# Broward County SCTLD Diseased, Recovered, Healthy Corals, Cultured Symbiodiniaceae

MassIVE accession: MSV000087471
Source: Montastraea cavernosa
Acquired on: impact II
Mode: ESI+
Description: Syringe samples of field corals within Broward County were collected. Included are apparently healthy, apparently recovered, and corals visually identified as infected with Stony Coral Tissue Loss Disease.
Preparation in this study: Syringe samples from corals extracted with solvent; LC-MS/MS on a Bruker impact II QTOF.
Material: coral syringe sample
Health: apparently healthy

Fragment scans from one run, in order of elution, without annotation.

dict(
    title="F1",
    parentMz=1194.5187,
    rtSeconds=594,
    mz_array=np.array([1192.020,1191.518,1191.020,340.188,272.171,217.133,183.149,120.081,86.096,70.065]),
    intensity_array=np.array([427,561,733,373,454,317,910,384,1000,862])
)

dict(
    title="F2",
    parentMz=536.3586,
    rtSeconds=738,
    mz_array=np.array([536.358,132.102,104.107,86.096]),
    intensity_array=np.array([402,209,1000,39])
)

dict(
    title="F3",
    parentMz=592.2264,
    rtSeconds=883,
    mz_array=np.array([592.224,293.308,280.300,278.285,266.284,254.079,250.253,155.010,138.127,100.075,82.064]),
    intensity_array=np.array([1000,103,60,209,104,65,82,135,152,48,75])
)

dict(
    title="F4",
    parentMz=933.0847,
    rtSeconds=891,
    mz_array=np.array([933.084,859.046,791.158,257.190]),
    intensity_array=np.array([1000,162,121,38])
)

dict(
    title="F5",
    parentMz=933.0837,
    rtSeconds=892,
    mz_array=np.array([933.083,859.046,791.155,257.192]),
    intensity_array=np.array([1000,148,144,33])
)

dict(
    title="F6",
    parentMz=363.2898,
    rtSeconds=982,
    mz_array=np.array([363.289,361.245,179.143,123.080,109.065,104.968,81.070]),
    intensity_array=np.array([1000,246,656,588,106,130,54])
)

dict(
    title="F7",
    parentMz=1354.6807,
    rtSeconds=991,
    mz_array=np.array([1354.680,691.313,686.357,669.330]),
    intensity_array=np.array([162,45,516,1000])
)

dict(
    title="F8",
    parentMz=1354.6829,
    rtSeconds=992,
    mz_array=np.array([1354.682,686.357,669.331]),
    intensity_array=np.array([155,529,1000])
)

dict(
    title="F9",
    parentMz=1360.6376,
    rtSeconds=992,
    mz_array=np.array([1356.689,691.313,687.360,670.334]),
    intensity_array=np.array([23,1000,55,113])
)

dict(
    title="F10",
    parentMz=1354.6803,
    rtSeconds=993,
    mz_array=np.array([1354.680,691.312,686.356,669.331,613.270]),
    intensity_array=np.array([124,35,396,1000,28])
)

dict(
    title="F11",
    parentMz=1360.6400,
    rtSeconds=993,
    mz_array=np.array([1356.687,691.312,687.359,670.335]),
    intensity_array=np.array([32,1000,60,128])
)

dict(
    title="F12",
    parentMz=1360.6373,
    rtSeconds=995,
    mz_array=np.array([691.312,687.362,670.335]),
    intensity_array=np.array([1000,55,107])
)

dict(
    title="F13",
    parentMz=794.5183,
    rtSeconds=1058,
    mz_array=np.array([776.505,534.488,516.476,262.254,184.073,86.097]),
    intensity_array=np.array([76,157,63,213,1000,40])
)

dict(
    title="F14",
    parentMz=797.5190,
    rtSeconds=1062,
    mz_array=np.array([795.608,779.510,635.467,359.258,333.242,184.074,161.133,145.101,133.101,125.000,119.086,109.101,105.070,95.085,91.054]),
    intensity_array=np.array([23,28,35,27,155,1000,29,22,35,27,39,24,22,29,28])
)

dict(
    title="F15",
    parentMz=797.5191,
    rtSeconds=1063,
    mz_array=np.array([779.510,635.467,495.296,333.243,184.074,161.132,133.101,124.999,119.085,95.085,86.096]),
    intensity_array=np.array([26,29,26,137,1000,26,31,34,35,32,41])
)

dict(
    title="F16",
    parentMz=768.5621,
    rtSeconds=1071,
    mz_array=np.array([588.497,570.485,290.246,280.264,184.074,125.000,95.085,93.069,86.096]),
    intensity_array=np.array([224,235,65,281,1000,29,45,59,38])
)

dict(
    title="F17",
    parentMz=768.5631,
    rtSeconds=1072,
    mz_array=np.array([588.501,570.489,280.265,255.212,184.074,105.070,93.070,86.095]),
    intensity_array=np.array([183,222,223,42,1000,38,37,41])
)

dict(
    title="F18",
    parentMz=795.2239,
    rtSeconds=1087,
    mz_array=np.array([795.223,184.073,86.097]),
    intensity_array=np.array([225,1000,31])
)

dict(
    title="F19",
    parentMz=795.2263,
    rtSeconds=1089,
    mz_array=np.array([795.221,184.073,86.097]),
    intensity_array=np.array([158,1000,34])
)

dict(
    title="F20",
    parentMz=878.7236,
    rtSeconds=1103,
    mz_array=np.array([448.378,431.352,397.347,395.332,379.336,191.107,184.074,175.111,109.101,95.085,81.070]),
    intensity_array=np.array([93,181,204,69,1000,70,118,33,33,37,26])
)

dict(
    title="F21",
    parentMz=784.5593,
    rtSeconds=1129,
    mz_array=np.array([782.567,766.544,764.558,604.494,521.512,393.299,280.264,264.270,190.122,184.073,124.999,104.107,95.049,86.096]),
    intensity_array=np.array([101,154,53,87,32,28,46,23,58,1000,29,24,93,38])
)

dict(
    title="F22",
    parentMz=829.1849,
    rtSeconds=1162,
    mz_array=np.array([829.184,797.160,765.131,737.139,655.232,611.242,585.226,184.074]),
    intensity_array=np.array([1000,170,81,122,37,109,71,175])
)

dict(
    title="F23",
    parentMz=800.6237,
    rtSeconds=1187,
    mz_array=np.array([782.607,620.561,328.322,292.264,275.239,257.226,184.074,145.101,131.086,105.069,95.085,93.069,85.101,81.070]),
    intensity_array=np.array([56,480,129,133,120,72,1000,38,38,28,49,47,31,40])
)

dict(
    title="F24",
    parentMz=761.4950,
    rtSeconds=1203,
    mz_array=np.array([761.495,729.467,451.173,419.146,387.120,369.109,355.093,343.130,341.115,337.083,327.098,313.119,311.104,309.088,283.109,281.092,196.074,185.077,184.074,125.000,111.117,97.101,86.096,83.085,69.069]),
    intensity_array=np.array([37,95,78,79,881,300,418,73,55,86,337,51,98,59,101,31,55,70,1000,51,23,38,68,31,23])
)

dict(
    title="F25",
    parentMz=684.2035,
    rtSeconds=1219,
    mz_array=np.array([684.201,429.089,418.996,400.987,359.029,355.071,341.018,299.063,285.010,281.052,266.999,239.096,225.043,223.064,221.085,207.032,149.045,147.066,73.046]),
    intensity_array=np.array([1000,542,47,89,572,372,576,187,203,210,196,286,362,98,518,302,376,402,730])
)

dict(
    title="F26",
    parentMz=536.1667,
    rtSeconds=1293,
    mz_array=np.array([536.165,521.138,519.496,518.493,503.108,500.484,415.037,359.029,344.977,341.019,326.966,299.062,282.052,281.052,263.257,262.254,256.265,250.253,239.096,225.044,223.064,221.085,207.033,149.045,147.066,94.065,73.046]),
    intensity_array=np.array([163,23,148,425,95,32,58,33,46,43,86,259,107,477,182,1000,32,87,27,22,44,59,26,143,208,57,94])
)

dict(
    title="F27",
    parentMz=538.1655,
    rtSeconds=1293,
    mz_array=np.array([521.137,519.496,518.493,503.108,500.483,415.037,359.029,344.977,341.018,326.967,299.062,283.049,282.052,281.051,265.021,262.253,256.264,250.253,239.096,225.043,223.065,221.085,207.032,167.056,149.045,147.066,133.101,119.085,109.101,95.085,94.065,81.069,73.046]),
    intensity_array=np.array([49,226,442,110,47,50,25,57,32,75,326,120,197,514,29,1000,37,73,27,41,35,67,43,36,204,286,22,26,24,34,102,29,175])
)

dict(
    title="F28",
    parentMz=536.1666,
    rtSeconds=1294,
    mz_array=np.array([536.165,519.496,518.493,503.107,500.483,415.038,359.029,344.977,341.019,326.966,299.062,283.049,282.052,281.052,262.253,256.264,250.254,239.095,225.043,223.064,221.085,207.033,167.056,149.045,147.066,94.065,73.046]),
    intensity_array=np.array([225,145,401,124,30,79,39,67,44,99,390,56,142,613,1000,32,89,37,30,59,84,37,33,224,291,57,126])
)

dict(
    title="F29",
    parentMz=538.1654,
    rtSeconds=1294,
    mz_array=np.array([536.165,521.137,519.495,518.492,503.107,500.482,415.037,359.029,344.977,341.017,326.967,299.062,282.052,281.052,265.020,262.253,256.264,250.253,239.097,225.044,223.064,221.085,207.032,167.055,149.045,147.066,133.101,122.097,119.086,107.085,95.085,94.065,81.069,79.054,73.046]),
    intensity_array=np.array([75,80,229,459,155,49,81,30,81,48,84,514,272,682,36,1000,38,64,40,71,46,89,50,62,308,324,28,24,35,22,38,116,39,21,233])
)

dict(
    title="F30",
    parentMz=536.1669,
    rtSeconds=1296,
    mz_array=np.array([536.165,519.496,518.493,503.109,500.482,415.037,359.030,344.978,341.019,326.967,299.062,282.052,281.051,262.253,250.254,225.043,223.064,221.085,167.056,150.046,149.045,147.066,94.065,91.055,81.069,73.046]),
    intensity_array=np.array([187,133,344,124,24,69,46,78,47,98,402,110,559,1000,86,38,54,82,46,35,232,305,60,20,23,154])
)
